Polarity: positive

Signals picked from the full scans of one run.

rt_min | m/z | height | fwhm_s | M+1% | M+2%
9.47 | 184.983 | 2.3e1 | 3 | - | -
9.48 | 182.986 | 2.2e1 | 3 | - | -
9.48 | 113.014 | 1.0e1 | 3 | - | -
9.49 | 100.508 | 2.6e1 | 42 | - | -
9.50 | 186.954 | 4.8e1 | 9 | - | -
9.50 | 140.993 | 1.4e1 | 5 | - | -
9.51 | 149.951 | 1.2e1 | 4 | - | -
9.51 | 114.971 | 1.1e1 | 10 | - | -
9.52 | 171.989 | 9.1e0 | 3 | - | -
9.56 | 111.984 | 2.2e1 | 2 | - | -
9.59 | 186.958 | 5.1e1 | 12 | - | -
9.59 | 130.968 | 4.5e1 | 10 | - | -
9.60 | 258.881 | 1.4e1 | 3 | - | -
9.61 | 143.957 | 2.3e1 | 13 | - | -
9.61 | 112.519 | 1.0e1 | 8 | - | -
9.62 | 112.958 | 1.7e1 | 5 | - | -
9.63 | 145.928 | 9.1e0 | 2 | - | -
9.65 | 112.515 | 1.0e1 | 8 | - | -
9.67 | 184.981 | 1.6e1 | 6 | - | -
9.68 | 102.095 | 1.2e1 | 3 | - | -
9.69 | 128.954 | 5.1e1 | 10 | - | -
9.69 | 117.934 | 9.1e0 | 3 | - | -
9.69 | 142.964 | 8.1e0 | 12 | - | -
9.70 | 171.996 | 1.1e1 | 6 | - | -
9.71 | 156.976 | 1.5e1 | 4 | - | -
9.72 | 102.090 | 9.8e0 | 4 | - | -
9.72 | 186.957 | 3.9e1 | 6 | - | -
9.72 | 110.018 | 3.5e1 | 97 | - | -
9.72 | 115.967 | 2.4e1 | 9 | - | -
9.73 | 182.975 | 2.2e1 | 7 | - | -
9.73 | 112.517 | 1.0e1 | 9 | - | -
9.74 | 139.988 | 3.4e1 | 16 | - | -
9.74 | 100.507 | 1.8e1 | 5 | - | -
9.74 | 100.012 | 9.0e0 | 7 | - | -
9.75 | 117.958 | 9.1e0 | 3 | - | -
9.76 | 130.966 | 4.9e1 | 18 | - | -
9.76 | 113.021 | 1.3e1 | 9 | - | -
9.77 | 128.951 | 5.6e1 | 5 | - | -
9.78 | 112.962 | 1.8e1 | 7 | - | -
9.81 | 141.958 | 5.9e1 | 2 | - | -
9.81 | 139.990 | 2.9e1 | 3 | - | -
9.81 | 154.989 | 2.3e1 | 6 | - | -
9.81 | 143.960 | 1.9e1 | 4 | - | -
9.81 | 169.977 | 1.5e1 | 8 | - | -
9.82 | 128.954 | 5.2e1 | 6 | - | -
9.83 | 102.089 | 1.1e1 | 6 | - | -
9.86 | 183.081 | 4.7e1 | 7 | - | -
9.86 | 140.998 | 1.3e1 | 3 | - | -
9.87 | 112.957 | 1.9e1 | 2 | - | -
9.87 | 145.928 | 9.4e0 | 5 | - | -
9.89 | 139.990 | 2.7e1 | 10 | - | -
9.90 | 111.982 | 1.9e1 | 12 | - | -
9.91 | 100.013 | 9.1e0 | 4 | - | -
9.92 | 186.960 | 5.4e1 | 20 | - | -
9.92 | 110.017 | 3.3e1 | 5 | - | -
9.92 | 111.519 | 2.4e1 | 47 | - | -
9.93 | 159.967 | 1.2e1 | 3 | - | -
9.94 | 113.013 | 1.4e1 | 4 | - | -
9.95 | 112.957 | 1.8e1 | 4 | - | -
9.95 | 112.516 | 1.4e1 | 6 | - | -
9.99 | 169.981 | 1.6e1 | 2 | - | -
9.99 | 113.017 | 1.1e1 | 3 | - | -
10.00 | 102.093 | 1.1e1 | 14 | - | -
10.00 | 130.008 | 8.9e0 | 6 | - | -
10.00 | 141.959 | 6.6e1 | 11 | - | -
10.00 | 115.963 | 2.6e1 | 16 | - | -
10.00 | 154.991 | 2.0e1 | 5 | - | -
10.01 | 186.955 | 4.3e1 | 6 | - | -
10.01 | 143.958 | 2.0e1 | 16 | - | -
10.03 | 201.005 | 1.4e1 | 3 | - | -
10.04 | 241.888 | 1.8e1 | 4 | - | -
10.04 | 171.985 | 9.1e0 | 5 | - | -
10.05 | 153.983 | 9.1e0 | 4 | - | -
10.06 | 128.953 | 4.8e1 | 15 | - | -
10.07 | 101.073 | 8.9e0 | 6 | - | -
10.08 | 460.270 | 2.6e1 | 3 | - | -
10.08 | 158.003 | 1.8e1 | 22 | - | -
10.09 | 130.966 | 3.6e1 | 7 | - | -
10.10 | 171.994 | 1.2e1 | 4 | - | -
10.11 | 169.977 | 1.8e1 | 5 | - | -
10.11 | 114.968 | 1.1e1 | 5 | - | -
10.11 | 102.015 | 9.3e0 | 3 | - | -
10.11 | 130.007 | 8.1e0 | 5 | - | -
10.14 | 100.511 | 2.6e1 | 4 | - | -
10.17 | 113.962 | 5.8e1 | 3 | - | -
10.18 | 140.993 | 1.3e1 | 6 | - | -
10.18 | 101.071 | 9.1e0 | 4 | - | -
10.21 | 184.985 | 2.7e1 | 6 | - | -
10.21 | 111.981 | 2.0e1 | 7 | - | -
10.22 | 143.959 | 1.9e1 | 7 | - | -
10.23 | 169.975 | 1.1e1 | 3 | - | -
10.23 | 110.519 | 9.1e0 | 5 | - | -
10.24 | 141.958 | 6.4e1 | 9 | - | -
10.24 | 157.999 | 1.4e1 | 7 | - | -
10.24 | 144.988 | 9.1e0 | 6 | - | -
10.26 | 186.961 | 3.7e1 | 4 | - | -
10.26 | 117.964 | 1.0e1 | 5 | - | -
10.26 | 135.115 | 9.1e0 | 5 | - | -
10.27 | 699.351 | 5.5e1 | 10 | - | -
10.27 | 660.361 | 2.1e1 | 7 | - | -
10.27 | 516.313 | 1.3e1 | 3 | - | -
10.27 | 569.234 | 1.2e1 | 4 | - | -
10.27 | 575.262 | 9.1e0 | 3 | - | -
10.27 | 367.142 | 4.9e1 | 3 | - | -
10.27 | 368.146 | 3.5e1 | 4 | - | -
10.27 | 677.378 | 2.2e1 | 11 | - | -
10.27 | 366.646 | 1.5e1 | 5 | - | -
10.27 | 102.089 | 9.1e0 | 3 | - | -
10.28 | 659.366 | 6.6e1 | 10 | - | -
10.28 | 730.290 | 6.5e1 | 7 | - | -
10.28 | 568.227 | 8.1e0 | 6 | - | -
10.29 | 128.951 | 3.8e1 | 8 | - | -
10.29 | 139.988 | 3.5e1 | 16 | - | -
10.29 | 677.368 | 2.0e1 | 4 | - | -
10.29 | 615.295 | 1.0e1 | 4 | - | -
10.29 | 285.123 | 8.1e0 | 4 | - | -
10.30 | 335.257 | 3.2e1 | 5 | - | -
10.30 | 406.168 | 1.0e1 | 4 | - | -
10.30 | 117.959 | 8.1e0 | 6 | - | -
10.32 | 367.148 | 4.5e1 | 6 | - | -
10.32 | 366.143 | 2.5e1 | 4 | - | -
10.33 | 130.968 | 4.2e1 | 7 | - | -
10.33 | 139.992 | 2.7e1 | 4 | - | -
10.33 | 100.010 | 8.9e0 | 11 | - | -
10.34 | 659.355 | 4.2e1 | 5 | - | -
10.34 | 112.522 | 1.0e1 | 5 | - | -
10.34 | 142.971 | 8.6e0 | 5 | - | -
10.36 | 143.962 | 2.1e1 | 8 | - | -
10.38 | 130.968 | 3.7e1 | 10 | - | -
10.38 | 128.952 | 4.2e1 | 44 | - | -
10.38 | 731.298 | 2.6e1 | 3 | - | -
10.39 | 184.985 | 2.1e1 | 9 | - | -
10.39 | 140.996 | 1.4e1 | 7 | - | -
10.41 | 113.015 | 1.2e1 | 14 | - | -
10.43 | 139.987 | 3.1e1 | 6 | - | -
10.43 | 115.967 | 2.5e1 | 4 | - | -
10.43 | 126.960 | 8.1e0 | 5 | - | -
10.44 | 112.518 | 1.8e1 | 24 | - | -
10.44 | 169.977 | 1.6e1 | 19 | - | -
10.44 | 412.203 | 1.0e1 | 5 | - | -
10.46 | 100.010 | 1.3e1 | 7 | - | -
10.47 | 154.992 | 2.4e1 | 4 | - | -
10.48 | 243.891 | 1.6e1 | 5 | - | -
10.49 | 113.965 | 6.2e1 | 42 | - | -
10.49 | 186.959 | 4.3e1 | 23 | - | -
10.49 | 115.963 | 3.1e1 | 3 | - | -
10.49 | 241.886 | 2.0e1 | 7 | - | -
10.50 | 111.984 | 2.4e1 | 11 | - | -
10.50 | 157.998 | 1.4e1 | 6 | - | -
10.51 | 130.970 | 2.8e1 | 6 | - | -
10.53 | 110.018 | 4.2e1 | 54 | - | -
10.54 | 699.358 | 5.4e1 | 7 | - | -
10.54 | 115.967 | 2.9e1 | 3 | - | -
10.54 | 243.895 | 8.4e0 | 6 | - | -
10.55 | 367.146 | 2.8e1 | 5 | 57 | -
10.56 | 515.309 | 2.0e1 | 4 | - | -
10.57 | 497.319 | 1.4e1 | 5 | - | -
10.57 | 243.211 | 1.2e1 | 3 | - | -
10.57 | 110.520 | 8.1e0 | 9 | - | -
10.60 | 114.970 | 1.4e1 | 5 | - | -
10.61 | 186.956 | 3.5e1 | 8 | - | -
10.61 | 184.986 | 2.7e1 | 7 | - | -
10.62 | 241.877 | 2.0e1 | 6 | - | -
10.63 | 367.148 | 2.7e1 | 3 | - | -
10.65 | 111.520 | 3.2e1 | 12 | - | -
10.65 | 144.983 | 8.1e0 | 2 | - | -
10.67 | 141.960 | 6.4e1 | 18 | - | -
10.71 | 100.012 | 9.1e0 | 5 | - | -
10.72 | 115.963 | 3.2e1 | 10 | - | -
10.72 | 477.291 | 2.3e1 | 5 | - | -
10.72 | 184.983 | 2.3e1 | 3 | - | -
10.72 | 112.960 | 1.3e1 | 8 | - | -
10.73 | 130.968 | 4.0e1 | 9 | - | -
10.73 | 112.515 | 1.8e1 | 5 | - | -
10.75 | 143.959 | 2.8e1 | 4 | - | -
10.76 | 113.017 | 1.4e1 | 7 | - | -
10.76 | 142.989 | 1.0e1 | 8 | - | -
10.79 | 241.882 | 2.0e1 | 4 | - | -
10.80 | 140.997 | 2.1e1 | 5 | - | -
10.81 | 154.990 | 1.9e1 | 4 | - | -
10.82 | 139.988 | 3.3e1 | 9 | - | -
10.82 | 184.984 | 2.7e1 | 5 | - | -
10.83 | 156.988 | 1.6e1 | 4 | - | -
10.83 | 113.015 | 1.5e1 | 5 | - | -
10.84 | 100.012 | 1.2e1 | 5 | - | -
10.85 | 130.967 | 3.2e1 | 26 | - | -
10.86 | 520.266 | 2.4e1 | 6 | - | -
10.87 | 112.519 | 1.8e1 | 15 | - | -
10.87 | 126.961 | 9.1e0 | 3 | - | -
10.87 | 201.011 | 8.1e0 | 4 | - | -
10.88 | 112.964 | 1.3e1 | 4 | - | -
10.88 | 165.984 | 1.2e1 | 3 | - | -
10.90 | 241.880 | 1.5e1 | 3 | - | -
10.90 | 153.985 | 9.1e0 | 5 | - | -
10.91 | 111.519 | 3.0e1 | 14 | - | -
10.92 | 115.967 | 2.8e1 | 24 | - | -
10.92 | 114.966 | 1.0e1 | 3 | - | -
10.93 | 110.017 | 3.3e1 | 3 | - | -
10.93 | 113.013 | 1.7e1 | 13 | - | -
10.93 | 142.991 | 8.9e0 | 7 | - | -
10.95 | 101.506 | 1.0e1 | 5 | - | -
10.95 | 171.995 | 1.0e1 | 5 | - | -
10.95 | 595.275 | 9.1e0 | 8 | - | -
10.96 | 143.965 | 2.1e1 | 5 | - | -
10.96 | 140.995 | 1.4e1 | 3 | - | -
10.97 | 143.961 | 2.2e1 | 12 | - | -
10.97 | 112.515 | 1.1e1 | 4 | - | -
10.98 | 156.986 | 8.2e0 | 7 | - | -
11.01 | 241.884 | 2.6e1 | 7 | - | -
11.01 | 184.991 | 2.2e1 | 2 | - | -
11.02 | 117.964 | 1.0e1 | 5 | - | -
11.04 | 138.981 | 1.2e1 | 5 | - | -
11.04 | 140.956 | 1.2e1 | 4 | - | -
11.05 | 186.957 | 3.8e1 | 9 | - | -
11.05 | 139.988 | 3.5e1 | 21 | - | -
11.05 | 112.964 | 9.6e0 | 3 | - | -
11.07 | 112.517 | 1.4e1 | 5 | - | -
11.08 | 138.976 | 9.1e0 | 5 | - | -
11.08 | 101.067 | 8.1e0 | 3 | - | -
11.09 | 506.265 | 2.1e1 | 4 | - | -
11.09 | 112.959 | 9.1e0 | 5 | - | -
11.09 | 109.022 | 8.1e0 | 2 | - | -
11.11 | 487.246 | 6.3e1 | 7 | 32 | -
11.11 | 469.240 | 3.3e1 | 4 | - | -
11.11 | 559.178 | 2.6e1 | 9 | - | -
11.12 | 186.967 | 3.8e1 | 4 | - | -
11.12 | 111.520 | 3.2e1 | 13 | - | -
11.12 | 561.183 | 2.3e1 | 5 | - | -
11.12 | 100.011 | 1.5e1 | 8 | - | -
11.13 | 141.960 | 5.5e1 | 8 | - | -
11.13 | 102.091 | 1.1e1 | 2 | - | -
11.15 | 140.997 | 1.6e1 | 6 | - | -
11.15 | 117.960 | 1.3e1 | 7 | - | -
11.16 | 128.951 | 2.5e1 | 2 | - | -
11.16 | 563.159 | 1.2e1 | 7 | - | -
11.17 | 158.965 | 6.6e1 | 3 | - | -
11.17 | 169.976 | 1.1e1 | 5 | - | -
11.17 | 507.277 | 8.1e0 | 5 | - | -
11.18 | 113.965 | 6.0e1 | 16 | - | -
11.18 | 337.272 | 2.9e1 | 12 | - | -
11.18 | 558.172 | 2.7e1 | 6 | - | -
11.19 | 470.236 | 9.1e0 | 3 | - | -
11.19 | 101.011 | 8.1e0 | 5 | - | -
11.20 | 140.992 | 1.9e1 | 3 | - | -
11.20 | 130.012 | 9.3e0 | 6 | - | -
11.20 | 111.522 | 2.5e1 | 5 | - | -
11.20 | 182.980 | 2.2e1 | 7 | - | -
11.21 | 487.254 | 3.7e1 | 6 | - | -
11.21 | 619.248 | 2.3e1 | 7 | - | -
11.22 | 240.101 | 2.1e1 | 4 | - | -
11.23 | 156.991 | 8.1e0 | 2 | - | -
11.24 | 452.240 | 3.6e1 | 6 | - | -
11.24 | 111.979 | 1.8e1 | 4 | - | -
11.24 | 114.969 | 9.1e0 | 6 | - | -
11.27 | 141.959 | 5.8e1 | 8 | - | -
11.27 | 182.975 | 2.4e1 | 4 | - | -
11.28 | 633.199 | 4.8e1 | 7 | - | -
11.28 | 182.191 | 9.1e0 | 5 | - | -
11.29 | 169.978 | 8.1e0 | 6 | - | -
11.30 | 617.243 | 1.2e1 | 8 | - | -
11.30 | 100.955 | 9.1e0 | 4 | - | -
11.31 | 261.220 | 2.5e1 | 4 | - | -
11.31 | 130.970 | 2.4e1 | 6 | - | -
11.31 | 532.343 | 2.1e1 | 4 | - | -
11.31 | 537.308 | 2.9e1 | 4 | - | -
11.32 | 452.251 | 2.4e1 | 3 | - | -
11.33 | 240.097 | 1.6e1 | 3 | - | -
11.33 | 581.292 | 1.4e1 | 4 | - | -
11.34 | 523.277 | 2.3e1 | 3 | - | -
11.34 | 263.231 | 8.1e0 | 4 | - | -
11.35 | 141.956 | 4.7e1 | 4 | - | -
11.35 | 145.951 | 9.1e0 | 4 | - | -
11.36 | 110.020 | 4.0e1 | 12 | - | -
11.37 | 154.992 | 1.7e1 | 4 | - | -
11.37 | 112.522 | 1.3e1 | 5 | - | -
11.37 | 101.074 | 1.0e1 | 4 | - | -
11.37 | 523.288 | 3.2e1 | 5 | - | -
11.37 | 141.984 | 2.0e1 | 6 | - | -
11.38 | 111.981 | 1.8e1 | 6 | - | -
11.38 | 636.207 | 1.7e1 | 10 | - | -
11.39 | 100.011 | 1.3e1 | 16 | - | -
11.40 | 632.189 | 2.5e1 | 4 | - | -
11.41 | 532.360 | 1.7e1 | 3 | - | -
11.41 | 223.986 | 1.0e1 | 5 | - | -
11.42 | 139.992 | 3.9e1 | 5 | - | -
11.42 | 101.070 | 8.1e0 | 2 | - | -
11.42 | 184.986 | 2.4e1 | 8 | - | -
11.42 | 114.015 | 8.1e0 | 4 | - | -
11.43 | 100.509 | 4.3e1 | 60 | - | -
11.43 | 130.966 | 3.3e1 | 9 | - | -
11.43 | 482.327 | 1.4e1 | 3 | - | -
11.43 | 159.966 | 9.6e0 | 4 | - | -
11.44 | 275.201 | 1.4e1 | 6 | - | -
11.44 | 112.958 | 1.1e1 | 7 | - | -
11.45 | 154.997 | 2.0e1 | 4 | - | -
11.46 | 141.960 | 6.1e1 | 6 | - | -
11.46 | 139.987 | 4.2e1 | 11 | - | -
11.47 | 505.253 | 3.4e1 | 5 | - | -
11.48 | 507.276 | 4.9e1 | 9 | - | -
11.48 | 117.958 | 1.3e1 | 10 | - | -
11.48 | 111.519 | 3.0e1 | 17 | - | -
11.48 | 143.960 | 2.9e1 | 19 | - | -
11.49 | 128.952 | 3.3e1 | 14 | - | -
11.49 | 471.140 | 1.9e1 | 5 | - | -
11.49 | 112.516 | 1.8e1 | 5 | - | -
11.49 | 471.252 | 1.6e1 | 6 | - | -
11.50 | 140.994 | 1.8e1 | 12 | - | -
11.50 | 101.068 | 1.5e1 | 6 | - | -
11.51 | 111.982 | 1.4e1 | 7 | - | -
11.52 | 158.001 | 1.5e1 | 4 | - | -
11.52 | 288.631 | 1.1e1 | 4 | - | -
11.52 | 156.991 | 1.0e1 | 4 | - | -
11.53 | 113.965 | 6.0e1 | 30 | - | -
11.53 | 115.965 | 2.9e1 | 7 | - | -
11.53 | 113.013 | 1.9e1 | 5 | - | -
11.53 | 102.088 | 1.1e1 | 10 | - | -
11.53 | 560.170 | 1.7e1 | 3 | - | -
11.54 | 568.236 | 2.4e1 | 4 | - | -
11.55 | 560.380 | 3.5e1 | 2 | - | -
11.55 | 470.245 | 1.4e1 | 4 | - | -
11.55 | 142.990 | 1.2e1 | 2 | - | -
11.56 | 261.223 | 5.1e1 | 9 | - | -
11.56 | 488.252 | 3.9e1 | 4 | - | -
11.56 | 169.976 | 1.2e1 | 5 | - | -
11.57 | 546.358 | 2.5e1 | 4 | - | -
11.57 | 635.193 | 2.4e1 | 5 | - | -
11.57 | 452.250 | 2.3e1 | 5 | - | -
11.57 | 558.172 | 2.0e1 | 4 | - | -
11.57 | 334.251 | 1.6e1 | 4 | - | -
11.58 | 632.200 | 1.1e1 | 9 | - | -
11.59 | 336.257 | 5.2e1 | 4 | - | -
11.59 | 243.886 | 1.0e1 | 3 | - | -
11.59 | 159.972 | 1.4e1 | 3 | - | -
11.61 | 158.960 | 5.6e1 | 3 | - | -
11.61 | 597.323 | 9.1e0 | 3 | - | -
11.62 | 532.349 | 4.2e1 | 5 | - | -
11.62 | 505.232 | 1.2e1 | 2 | - | -
11.64 | 130.967 | 2.2e1 | 12 | - | -
11.64 | 241.886 | 2.1e1 | 3 | - | -
11.64 | 243.210 | 1.0e1 | 3 | - | -
11.64 | 128.950 | 2.8e1 | 15 | - | -
11.65 | 354.274 | 3.9e1 | 4 | - | -
11.66 | 653.203 | 1.3e1 | 4 | - | -
11.66 | 125.966 | 8.1e0 | 6 | - | -
11.67 | 597.302 | 5.0e1 | 8 | 31 | -
11.67 | 142.987 | 1.3e1 | 11 | - | -
11.68 | 597.310 | 5.0e1 | 6 | - | -
11.68 | 113.017 | 2.3e1 | 8 | - | -
11.68 | 619.290 | 1.3e1 | 5 | - | -
11.68 | 581.300 | 1.0e1 | 3 | - | -
11.69 | 635.209 | 1.9e1 | 6 | - | -
11.69 | 115.968 | 2.9e1 | 10 | - | -
11.69 | 140.960 | 1.0e1 | 6 | - | -
11.70 | 158.006 | 1.5e1 | 5 | - | -
11.70 | 117.957 | 1.1e1 | 4 | - | -
11.71 | 186.968 | 3.5e1 | 4 | - | -
11.72 | 113.965 | 4.6e1 | 6 | - | -
11.72 | 241.883 | 2.2e1 | 4 | - | -
11.72 | 101.071 | 1.5e1 | 6 | - | -
11.72 | 523.283 | 1.3e1 | 5 | - | -
11.74 | 280.231 | 2.0e1 | 3 | - | -
11.75 | 522.285 | 4.6e1 | 6 | - | -
11.75 | 138.980 | 1.2e1 | 4 | - | -
11.75 | 113.018 | 1.9e1 | 5 | - | -
11.77 | 158.962 | 6.3e1 | 49 | - | -
11.80 | 165.985 | 1.2e1 | 5 | - | -
11.80 | 137.970 | 1.1e1 | 4 | - | -
11.81 | 141.959 | 5.1e1 | 7 | - | -
11.81 | 497.340 | 1.2e1 | 3 | - | -
11.82 | 522.279 | 4.6e1 | 6 | - | -
11.82 | 182.955 | 1.6e1 | 4 | - | -
11.83 | 125.967 | 8.7e0 | 4 | - | -
11.84 | 141.964 | 6.6e1 | 13 | - | -
11.84 | 241.887 | 2.5e1 | 4 | - | -
11.85 | 143.961 | 3.6e1 | 25 | - | -
11.85 | 145.956 | 1.6e1 | 2 | - | -
11.85 | 137.975 | 9.1e0 | 5 | - | -
11.86 | 130.966 | 1.7e1 | 3 | - | -
11.86 | 523.285 | 1.5e1 | 3 | - | -
11.86 | 184.984 | 3.1e1 | 9 | - | -
11.86 | 111.983 | 1.2e1 | 6 | - | -
11.86 | 158.001 | 1.2e1 | 3 | - | -
11.86 | 142.985 | 8.9e0 | 4 | - | -
11.87 | 660.495 | 1.7e1 | 6 | - | -
11.88 | 140.996 | 2.1e1 | 11 | - | -
11.88 | 154.989 | 1.7e1 | 3 | - | -
11.89 | 471.249 | 2.5e1 | 4 | - | -
11.90 | 433.239 | 1.5e1 | 3 | - | -
11.90 | 153.979 | 8.1e0 | 6 | - | -
11.91 | 489.265 | 3.1e1 | 6 | - | -
11.91 | 130.973 | 1.9e1 | 4 | - | -
11.91 | 125.966 | 9.1e0 | 3 | - | -
11.92 | 117.964 | 1.8e1 | 4 | - | -
11.93 | 101.008 | 9.0e0 | 6 | - | -
11.94 | 113.965 | 4.7e1 | 36 | - | -
11.94 | 704.518 | 1.5e1 | 3 | - | -
11.95 | 508.274 | 9.1e0 | 3 | - | -
11.96 | 572.436 | 3.5e1 | 4 | - | -
11.96 | 111.520 | 3.4e1 | 22 | - | -
11.96 | 112.516 | 2.1e1 | 4 | - | -
